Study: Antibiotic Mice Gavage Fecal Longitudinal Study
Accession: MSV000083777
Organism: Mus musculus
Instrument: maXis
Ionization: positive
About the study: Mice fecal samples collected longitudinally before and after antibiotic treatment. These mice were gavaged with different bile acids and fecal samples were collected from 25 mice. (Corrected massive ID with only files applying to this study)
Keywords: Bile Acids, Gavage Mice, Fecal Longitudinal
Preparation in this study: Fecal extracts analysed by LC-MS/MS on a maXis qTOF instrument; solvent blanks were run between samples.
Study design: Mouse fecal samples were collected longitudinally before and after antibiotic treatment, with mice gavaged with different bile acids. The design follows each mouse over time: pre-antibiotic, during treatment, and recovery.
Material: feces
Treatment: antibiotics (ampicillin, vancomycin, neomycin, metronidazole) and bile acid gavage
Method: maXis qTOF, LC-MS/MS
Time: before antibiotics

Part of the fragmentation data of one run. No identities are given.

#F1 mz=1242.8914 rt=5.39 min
• 355.2566 = 52
• 356.2658 = 40
• 373.2704 = 309
• 374.2701 = 46
• 391.2836 = 43
• 406.2587 = 29
• 423.2666 = 36
• 424.3135 = 61
• 426.3187 = 1000
• 427.3246 = 350
• 428.2467 = 52
• 428.3216 = 43
• 429.2529 = 52
• 430.2643 = 40
• 431.2757 = 281
• 432.2793 = 87
• 800.5717 = 30
• 817.5804 = 749
• 818.5004 = 45
• 818.5872 = 431
• 819.5825 = 148
• 820.6054 = 50
• 834.6057 = 372
• 835.6085 = 195
• 836.6014 = 79
• 837.5286 = 32
• 838.5447 = 34
• 839.5579 = 68

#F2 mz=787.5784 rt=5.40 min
• 116.0748 = 67
• 120.0791 = 82
• 147.0435 = 83
• 201.1242 = 54
• 215.1373 = 56
• 263.1335 = 122
• 279.2422 = 74
• 293.2038 = 78
• 301.2072 = 165
• 319.2159 = 53
• 325.2360 = 78
• 344.2485 = 89
• 355.2579 = 259
• 356.2662 = 73
• 359.2161 = 61
• 361.2828 = 604
• 362.2920 = 51
• 373.2736 = 153
• 374.2728 = 79
• 377.2277 = 92
• 379.2492 = 131
• 379.2940 = 1000
• 380.2988 = 251
• 381.1794 = 60
• 381.3045 = 65
• 383.2386 = 54
• 383.3196 = 52
• 431.2746 = 63

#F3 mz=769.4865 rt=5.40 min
• 177.0577 = 75
• 212.1602 = 64
• 217.1195 = 99
• 243.1447 = 61
• 246.1486 = 76
• 263.1378 = 60
• 275.2012 = 95
• 279.2345 = 255
• 280.2258 = 62
• 321.2131 = 60
• 322.2382 = 63
• 343.1733 = 103
• 345.1755 = 73
• 355.2580 = 1000
• 356.2671 = 295
• 358.1966 = 90
• 359.1789 = 392
• 359.3226 = 95
• 360.1808 = 94
• 361.2840 = 152
• 365.1940 = 112
• 373.2732 = 411
• 374.2711 = 76
• 383.2355 = 112
• 407.2788 = 61
• 432.2339 = 63
• 443.2349 = 63
• 489.2944 = 63

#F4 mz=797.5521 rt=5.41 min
• 126.0233 = 40
• 147.1176 = 29
• 209.1309 = 28
• 223.1440 = 26
• 227.1020 = 36
• 245.1524 = 53
• 277.1837 = 23
• 320.2310 = 23
• 337.2545 = 40
• 353.2487 = 86
• 355.2611 = 1000
• 356.2658 = 220
• 357.2646 = 63
• 359.1820 = 23
• 359.3277 = 22
• 367.2451 = 28
• 369.2396 = 29
• 371.2533 = 83
• 372.2689 = 36
• 373.2238 = 38
• 373.2726 = 652
• 374.2770 = 169
• 375.2829 = 30
• 389.2089 = 42
• 389.2682 = 196
• 390.2695 = 108
• 391.2768 = 53
• 431.2758 = 31

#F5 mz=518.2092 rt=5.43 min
• 104.0537 = 44
• 110.0707 = 39
• 132.0790 = 39
• 136.0700 = 49
• 145.0316 = 43
• 147.0352 = 44
• 149.0978 = 46
• 157.1027 = 54
• 162.1099 = 152
• 164.0709 = 90
• 165.0917 = 40
• 166.0845 = 48
• 188.0694 = 44
• 197.1289 = 46
• 214.0274 = 84
• 228.0400 = 40
• 265.1885 = 40
• 274.1432 = 38
• 338.1746 = 46
• 375.1129 = 50
• 393.1257 = 1000
• 394.1263 = 219
• 395.1263 = 52
• 419.2712 = 37
• 472.2682 = 39
• 499.3070 = 51
• 515.3296 = 133
• 516.3331 = 75

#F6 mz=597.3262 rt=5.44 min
• 121.0841 = 72
• 147.1158 = 74
• 159.0957 = 91
• 162.0567 = 209
• 171.1145 = 78
• 173.1250 = 133
• 180.1017 = 362
• 181.1011 = 79
• 188.0684 = 199
• 188.1410 = 98
• 205.0967 = 209
• 208.0604 = 88
• 210.0931 = 613
• 213.1605 = 69
• 228.0964 = 66
• 232.1299 = 107
• 238.0852 = 1000
• 239.0941 = 180
• 256.0955 = 240
• 303.1759 = 81
• 323.1694 = 321
• 337.2200 = 71
• 337.2493 = 85
• 351.1681 = 188
• 353.2127 = 66
• 355.2664 = 84
• 467.2837 = 69
• 595.3410 = 142

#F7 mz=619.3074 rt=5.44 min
• 173.1369 = 81
• 177.0552 = 178
• 177.0897 = 62
• 221.1208 = 54
• 251.1376 = 96
• 274.9309 = 58
• 293.2133 = 97
• 311.0876 = 67
• 329.9558 = 81
• 331.9546 = 118
• 333.9543 = 100
• 351.9591 = 147
• 373.9648 = 88
• 393.9716 = 258
• 395.9616 = 59
• 413.9724 = 104
• 415.9747 = 219
• 455.9839 = 288
• 457.9833 = 54
• 475.9969 = 168
• 477.9856 = 307
• 522.2619 = 65
• 523.2390 = 62
• 540.0043 = 1000
• 541.0129 = 103
• 557.9550 = 54
• 558.0157 = 365
• 619.3014 = 381

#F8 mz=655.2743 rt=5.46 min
• 104.0547 = 23
• 120.0791 = 30
• 127.0735 = 36
• 136.0550 = 24
• 137.0948 = 40
• 148.1190 = 26
• 155.0912 = 29
• 159.1200 = 23
• 211.1325 = 23
• 219.1073 = 23
• 229.1613 = 30
• 241.0858 = 27
• 241.1604 = 27
• 249.1629 = 28
• 293.2089 = 25
• 303.1550 = 24
• 305.1414 = 25
• 322.1069 = 31
• 323.2414 = 26
• 330.1896 = 27
• 334.1537 = 26
• 357.2780 = 29
• 360.1996 = 27
• 377.2133 = 25
• 596.2567 = 44
• 605.3708 = 25
• 653.1727 = 26
• 655.2733 = 1000

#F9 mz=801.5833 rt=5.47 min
• 173.1057 = 78
• 173.1287 = 75
• 175.1089 = 110
• 177.0574 = 79
• 221.1526 = 99
• 229.1570 = 116
• 230.1190 = 79
• 259.2068 = 101
• 263.1349 = 79
• 267.2063 = 78
• 294.2134 = 78
• 337.2528 = 106
• 339.2602 = 94
• 355.2624 = 1000
• 356.2715 = 334
• 357.2754 = 313
• 371.2505 = 86
• 373.2732 = 902
• 374.2805 = 210
• 375.2757 = 72
• 379.2984 = 103
• 389.2662 = 73
• 391.2815 = 132
• 392.2839 = 72
• 395.2255 = 71
• 407.2903 = 93
• 413.2677 = 75
• 415.2788 = 99

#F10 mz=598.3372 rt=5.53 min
• 84.0478 = 55
• 146.0587 = 402
• 147.0507 = 86
• 162.0550 = 1000
• 163.0582 = 81
• 175.1190 = 54
• 180.1020 = 483
• 181.1012 = 242
• 182.1007 = 73
• 187.1485 = 84
• 190.0482 = 572
• 191.0459 = 74
• 192.0721 = 58
• 199.1497 = 55
• 208.0596 = 707
• 209.0625 = 173
• 209.1115 = 58
• 227.1811 = 70
• 238.0859 = 69
• 289.1818 = 63
• 303.1768 = 104
• 304.1742 = 105
• 307.2149 = 86
• 323.1792 = 56
• 355.2652 = 181
• 595.3454 = 70
• 596.3334 = 61
• 596.3668 = 63

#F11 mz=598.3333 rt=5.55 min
• 138.0900 = 17
• 143.1170 = 17
• 146.0595 = 51
• 147.0670 = 26
• 161.1358 = 24
• 162.0548 = 241
• 165.0900 = 19
• 180.1010 = 1000
• 181.1044 = 231
• 182.1042 = 42
• 183.1106 = 23
• 189.1682 = 31
• 190.0502 = 147
• 201.0247 = 18
• 208.0595 = 128
• 213.1687 = 17
• 229.0539 = 21
• 280.1872 = 19
• 285.1176 = 22
• 292.1733 = 24
• 303.1680 = 188
• 304.1731 = 54
• 305.1760 = 50
• 334.1215 = 16
• 345.1783 = 25
• 433.2285 = 18
• 470.2635 = 44
• 471.2811 = 28

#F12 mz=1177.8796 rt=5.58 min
• 339.2665 = 18
• 357.2767 = 1000
• 358.2808 = 219
• 359.2808 = 28
• 375.2874 = 177
• 376.2914 = 48
• 393.2978 = 16
• 785.5901 = 49
• 786.5986 = 27

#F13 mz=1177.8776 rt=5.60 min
• 339.2661 = 16
• 357.2786 = 1000
• 358.2819 = 227
• 359.2815 = 33
• 375.2901 = 155
• 376.2922 = 45
• 393.2986 = 12
• 785.5941 = 35
• 786.5967 = 31

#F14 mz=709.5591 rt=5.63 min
• 119.0881 = 110
• 161.1339 = 89
• 163.1489 = 84
• 165.1680 = 80
• 167.1396 = 92
• 171.0954 = 79
• 177.0525 = 114
• 179.1404 = 82
• 180.1040 = 131
• 189.1626 = 125
• 207.1749 = 95
• 215.1778 = 94
• 245.2223 = 214
• 247.1612 = 97
• 263.2359 = 276
• 264.2390 = 209
• 279.2358 = 144
• 280.2314 = 125
• 281.2468 = 1000
• 282.2458 = 204
• 299.2574 = 318
• 300.2749 = 91
• 303.1734 = 96
• 337.2501 = 89
• 357.2781 = 312
• 358.2870 = 101
• 363.3031 = 127
• 381.3109 = 103

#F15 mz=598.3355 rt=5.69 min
• 121.1004 = 11
• 134.0597 = 14
• 135.1181 = 10
• 144.0449 = 12
• 145.1005 = 11
• 146.0601 = 71
• 147.1173 = 14
• 159.1184 = 26
• 162.0545 = 1000
• 163.0574 = 84
• 164.0645 = 11
• 173.1324 = 13
• 180.1018 = 255
• 181.1040 = 43
• 188.0718 = 15
• 190.0501 = 452
• 191.0532 = 47
• 208.0603 = 450
• 209.0625 = 71
• 303.1701 = 31
• 304.1704 = 19
• 337.2514 = 16
• 355.2636 = 35
• 356.2650 = 15
• 457.2570 = 34
• 458.2613 = 17
• 470.2611 = 12

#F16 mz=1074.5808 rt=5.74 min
• 177.0553 = 174
• 204.0892 = 97
• 208.0634 = 256
• 213.1221 = 63
• 244.1284 = 1000
• 245.1314 = 238
• 291.1645 = 63
• 295.1500 = 63
• 303.1717 = 68
• 337.1068 = 63
• 355.2612 = 88
• 357.2086 = 168
• 409.2423 = 90
• 428.2540 = 69
• 443.2665 = 62
• 556.2758 = 64
• 558.2747 = 63
• 569.3146 = 69
• 575.3113 = 72
• 578.2687 = 73
• 598.3422 = 99
• 603.3133 = 75
• 644.3085 = 76
• 812.4518 = 94
• 831.4469 = 149
• 832.4601 = 125
• 1072.5067 = 80
• 1074.5677 = 78

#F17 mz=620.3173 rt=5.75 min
• 177.0463 = 71
• 185.1276 = 81
• 208.0536 = 76
• 230.0415 = 897
• 231.0444 = 119
• 246.0383 = 63
• 248.9807 = 69
• 289.9402 = 90
• 331.9553 = 59
• 336.9537 = 58
• 351.9565 = 94
• 353.9582 = 62
• 357.2723 = 63
• 393.9659 = 181
• 395.9587 = 56
• 411.2523 = 57
• 413.9861 = 94
• 414.9710 = 66
• 415.9657 = 164
• 416.9667 = 57
• 455.9894 = 165
• 475.9922 = 160
• 477.9911 = 302
• 520.0097 = 55
• 540.0046 = 1000
• 558.0129 = 304
• 618.2842 = 62
• 620.3159 = 362

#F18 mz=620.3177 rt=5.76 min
• 103.0054 = 60
• 135.0789 = 80
• 226.9808 = 58
• 229.1547 = 64
• 230.0414 = 965
• 231.0467 = 57
• 269.9356 = 60
• 287.9439 = 88
• 289.9416 = 72
• 291.9433 = 63
• 331.9521 = 73
• 332.9394 = 55
• 333.9579 = 64
• 351.9628 = 129
• 352.9367 = 79
• 357.2777 = 53
• 393.9745 = 257
• 413.9750 = 110
• 415.9687 = 145
• 455.9896 = 269
• 457.9890 = 73
• 475.9976 = 172
• 477.9896 = 462
• 478.9844 = 60
• 540.0042 = 1000
• 541.0060 = 161
• 558.0129 = 232
• 620.3155 = 273

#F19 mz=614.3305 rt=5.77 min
• 97.1018 = 42
• 132.0750 = 41
• 138.0546 = 44
• 147.1189 = 49
• 162.0547 = 1000
• 164.0509 = 48
• 166.0932 = 50
• 190.0480 = 154
• 206.0452 = 173
• 207.0433 = 146
• 208.0590 = 237
• 209.0551 = 45
• 213.1552 = 49
• 221.1428 = 46
• 223.1276 = 37
• 224.0505 = 149
• 230.0622 = 41
• 232.1337 = 40
• 248.1285 = 38
• 252.1299 = 38
• 302.1371 = 38
• 355.2590 = 229
• 356.2736 = 80
• 357.2881 = 58
• 377.2318 = 45
• 385.1765 = 41
• 429.2015 = 42
• 503.2349 = 40

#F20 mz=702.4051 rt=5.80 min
• 125.0917 = 37
• 132.0822 = 42
• 147.0467 = 56
• 169.1331 = 37
• 180.1009 = 44
• 202.0840 = 46
• 215.1399 = 44
• 229.1591 = 74
• 277.2111 = 59
• 279.2313 = 43
• 283.1879 = 34
• 287.1430 = 47
• 287.1671 = 118
• 289.1548 = 35
• 299.0925 = 39
• 319.1733 = 46
• 333.1792 = 1000
• 334.1815 = 278
• 337.2308 = 74
• 349.2069 = 37
• 353.1930 = 38
• 355.1697 = 41
• 357.2514 = 50
• 428.2446 = 35
• 446.2683 = 113
• 474.2577 = 131
• 699.3557 = 40
• 700.4119 = 46

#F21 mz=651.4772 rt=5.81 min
• 95.0479 = 18
• 139.0412 = 20
• 143.0698 = 19
• 173.1290 = 20
• 175.0974 = 19
• 177.0559 = 23
• 185.1651 = 21
• 191.0931 = 21
• 193.1185 = 20
• 201.1188 = 24
• 239.1168 = 29
• 269.1568 = 29
• 277.2220 = 21
• 334.1989 = 20
• 335.2159 = 317
• 336.2216 = 57
• 337.2350 = 1000
• 338.2361 = 151
• 339.2374 = 85
• 340.9554 = 21
• 353.2237 = 28
• 357.1707 = 36
• 358.2818 = 21
• 365.0955 = 20
• 390.1616 = 21
• 563.2877 = 20
• 633.3293 = 21
• 648.4379 = 19

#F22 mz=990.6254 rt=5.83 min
• 136.0790 = 15
• 162.0572 = 57
• 172.1504 = 21
• 190.0484 = 56
• 208.0599 = 1000
• 209.0619 = 109
• 335.2429 = 15
• 355.2719 = 27
• 356.2632 = 16
• 373.2689 = 34
• 374.2790 = 16
• 389.2652 = 19
• 415.2845 = 19
• 462.2649 = 17
• 473.1856 = 15
• 480.2790 = 19
• 504.3524 = 17
• 526.2860 = 15
• 580.3276 = 49
• 581.3340 = 17
• 596.3217 = 39
• 597.3370 = 33
• 598.3395 = 103
• 599.3400 = 30
• 600.2628 = 14
• 600.3344 = 19
• 618.3134 = 14
• 796.4257 = 17

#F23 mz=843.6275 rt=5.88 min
• 215.1757 = 68
• 309.2538 = 214
• 310.2626 = 69
• 337.2520 = 143
• 339.2683 = 105
• 340.2690 = 72
• 355.2599 = 544
• 356.2619 = 235
• 357.2777 = 1000
• 358.2841 = 413
• 370.3092 = 59
• 373.2732 = 779
• 374.2736 = 363
• 375.2777 = 187
• 391.2833 = 672
• 392.2824 = 210
• 393.2929 = 107
• 395.2918 = 90
• 397.3084 = 740
• 398.3070 = 166
• 413.3024 = 174
• 414.3030 = 58
• 415.2715 = 72
• 415.3174 = 570
• 416.3271 = 119
• 433.3297 = 71
• 457.2463 = 59
• 533.2717 = 70

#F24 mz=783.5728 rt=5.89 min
• 135.1163 = 32
• 153.0891 = 17
• 163.1451 = 18
• 193.1185 = 18
• 201.1662 = 17
• 215.1799 = 38
• 221.1574 = 19
• 245.1540 = 24
• 247.1694 = 20
• 309.2568 = 415
• 310.2597 = 96
• 327.2640 = 32
• 337.2507 = 152
• 338.2537 = 34
• 339.2667 = 69
• 355.2612 = 735
• 356.2653 = 224
• 357.2764 = 553
• 358.2838 = 125
• 359.2771 = 22
• 373.2101 = 27
• 373.2733 = 1000
• 374.2782 = 251
• 375.2834 = 109
• 376.2957 = 28
• 377.2883 = 18
• 391.2841 = 380
• 392.2831 = 134

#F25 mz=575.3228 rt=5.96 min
• 116.0711 = 45
• 123.0206 = 35
• 124.1154 = 84
• 125.1171 = 35
• 143.1214 = 31
• 147.0453 = 30
• 158.0975 = 96
• 161.1301 = 35
• 165.1277 = 33
• 172.1142 = 131
• 177.0527 = 40
• 206.0980 = 65
• 207.1095 = 37
• 219.1437 = 32
• 227.0898 = 30
• 229.1482 = 51
• 262.1194 = 28
• 271.1794 = 1000
• 272.1818 = 151
• 299.1743 = 267
• 300.1732 = 69
• 319.1391 = 32
• 319.1787 = 193
• 320.1880 = 49
• 347.1815 = 70
• 387.2293 = 28
• 412.2563 = 60
• 414.2607 = 31

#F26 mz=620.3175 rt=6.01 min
• 136.0822 = 19
• 162.0503 = 19
• 168.0007 = 20
• 177.0510 = 33
• 190.0503 = 23
• 208.0612 = 46
• 227.1071 = 34
• 230.0407 = 1000
• 231.0464 = 87
• 232.0501 = 28
• 331.9443 = 21
• 336.9454 = 19
• 351.9518 = 32
• 355.2553 = 32
• 373.9636 = 22
• 393.9704 = 48
• 413.2116 = 26
• 413.2640 = 229
• 414.2711 = 34
• 415.9726 = 28
• 455.9865 = 54
• 457.9761 = 21
• 475.9922 = 51
• 477.9876 = 83
• 540.0067 = 226
• 541.0078 = 56
• 558.0156 = 76
• 620.3185 = 418

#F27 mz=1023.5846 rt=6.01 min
• 86.0945 = 23
• 148.0583 = 23
• 190.0551 = 23
• 202.0879 = 29
• 208.0611 = 224
• 209.0652 = 36
• 285.2446 = 105
• 286.2462 = 53
• 301.1651 = 23
• 335.2372 = 23
• 355.2546 = 43
• 405.3094 = 44
• 406.3102 = 31
• 408.2504 = 138
• 409.2505 = 38
• 410.3534 = 23
• 423.2936 = 25
• 426.2614 = 1000
• 427.2652 = 182
• 428.2771 = 34
• 445.2999 = 26
• 447.3164 = 25
• 503.3144 = 26
• 513.3422 = 28
• 557.2625 = 24
• 620.3336 = 30
• 631.3342 = 28
• 705.3279 = 23

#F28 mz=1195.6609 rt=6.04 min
• 162.0554 = 38
• 190.0505 = 27
• 208.0591 = 1000
• 209.0626 = 141
• 210.0622 = 17
• 355.2615 = 82
• 356.2654 = 20
• 373.2683 = 13
• 562.3203 = 38
• 563.3174 = 14
• 580.3215 = 119
• 581.3196 = 25
• 581.3361 = 30
• 598.3367 = 169
• 599.3383 = 43
• 600.3436 = 18

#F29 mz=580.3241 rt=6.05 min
• 101.0603 = 26
• 107.0857 = 39
• 125.0967 = 23
• 145.1006 = 28
• 146.0597 = 1000
• 147.0648 = 58
• 147.1177 = 35
• 159.1154 = 51
• 161.1347 = 32
• 162.0547 = 369
• 163.0573 = 50
• 174.0554 = 421
• 175.0554 = 28
• 185.1303 = 24
• 187.1468 = 29
• 188.0707 = 35
• 190.0483 = 239
• 191.0549 = 33
• 192.0638 = 469
• 193.0667 = 33
• 208.0601 = 256
• 209.0620 = 31
• 215.1796 = 47
• 227.1378 = 29
• 245.1534 = 53
• 337.2459 = 49
• 355.2605 = 317
• 356.2639 = 64

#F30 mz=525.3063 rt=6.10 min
• 107.0882 = 36
• 116.0705 = 43
• 119.0863 = 44
• 135.1151 = 35
• 147.1191 = 32
• 150.0596 = 179
• 151.1125 = 74
• 163.1450 = 61
• 171.1164 = 48
• 175.1154 = 36
• 184.0758 = 1000
• 185.0782 = 71
• 201.1592 = 35
• 203.1050 = 45
• 211.1486 = 79
• 227.1803 = 53
• 229.1520 = 32
• 229.1976 = 41
• 269.1648 = 308
• 270.1712 = 60
• 271.1909 = 32
• 297.1590 = 85
• 298.1679 = 36
• 321.2562 = 100
• 339.2653 = 130
• 340.2732 = 35
• 488.3181 = 76
• 489.3148 = 38
